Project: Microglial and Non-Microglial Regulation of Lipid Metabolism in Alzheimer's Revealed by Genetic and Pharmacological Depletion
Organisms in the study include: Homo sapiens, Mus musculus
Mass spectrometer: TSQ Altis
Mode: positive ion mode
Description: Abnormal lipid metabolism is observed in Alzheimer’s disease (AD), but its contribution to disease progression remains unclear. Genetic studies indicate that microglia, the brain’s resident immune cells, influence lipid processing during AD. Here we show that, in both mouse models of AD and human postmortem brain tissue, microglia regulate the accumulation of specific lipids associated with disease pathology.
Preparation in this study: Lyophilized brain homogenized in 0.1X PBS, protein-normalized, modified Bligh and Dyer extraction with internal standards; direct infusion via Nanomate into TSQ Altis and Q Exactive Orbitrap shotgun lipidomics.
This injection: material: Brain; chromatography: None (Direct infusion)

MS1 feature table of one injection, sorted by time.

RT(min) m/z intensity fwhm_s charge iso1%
6.55 935.6 2.5e5 26 - -
6.55 673.0 2.3e5 8 - -
6.55 886.2 2.1e5 9 - -
6.55 676.9 1.9e5 10 - -
6.57 901.4 3.1e5 22 - -
6.57 647.2 2.7e5 4 - -
6.57 646.3 2.4e5 30 - -
6.57 971.5 2.3e5 13 - -
6.57 987.8 2.2e5 7 - -
6.57 918.7 2.0e5 14 - -
6.58 927.9 2.4e5 6 - -
6.58 933.8 2.3e5 13 - -
6.58 988.4 2.2e5 4 - -
6.58 975.8 2.1e5 18 - -
6.58 986.0 1.6e5 12 - -
6.59 609.6 3.1e5 22 - -
6.59 698.8 2.7e5 6 - -
6.59 884.0 2.4e5 10 - -
6.59 979.0 2.2e5 7 1 91
6.59 891.9 2.2e5 6 - -
6.59 907.9 1.6e5 7 - -
6.61 929.0 2.7e5 17 - -
6.61 612.7 2.2e5 10 - -
6.61 882.1 2.1e5 13 - -
6.61 715.9 2.0e5 3 - -
6.61 659.1 1.9e5 8 - -
6.61 918.0 1.5e5 6 - -
6.62 687.0 3.0e5 7 - -
6.62 845.2 2.6e5 7 - -
6.62 987.4 2.4e5 16 - -
6.62 990.7 2.3e5 14 - -
6.62 615.3 2.3e5 23 - -
6.62 703.0 2.2e5 6 - -
6.63 952.8 3.1e5 4 - -
6.63 934.8 2.9e5 6 - -
6.63 827.7 2.9e5 7 - -
6.63 923.7 2.5e5 10 - -
6.63 657.8 2.3e5 21 - -
6.63 898.8 2.3e5 11 - -
6.63 871.0 2.1e5 14 - -
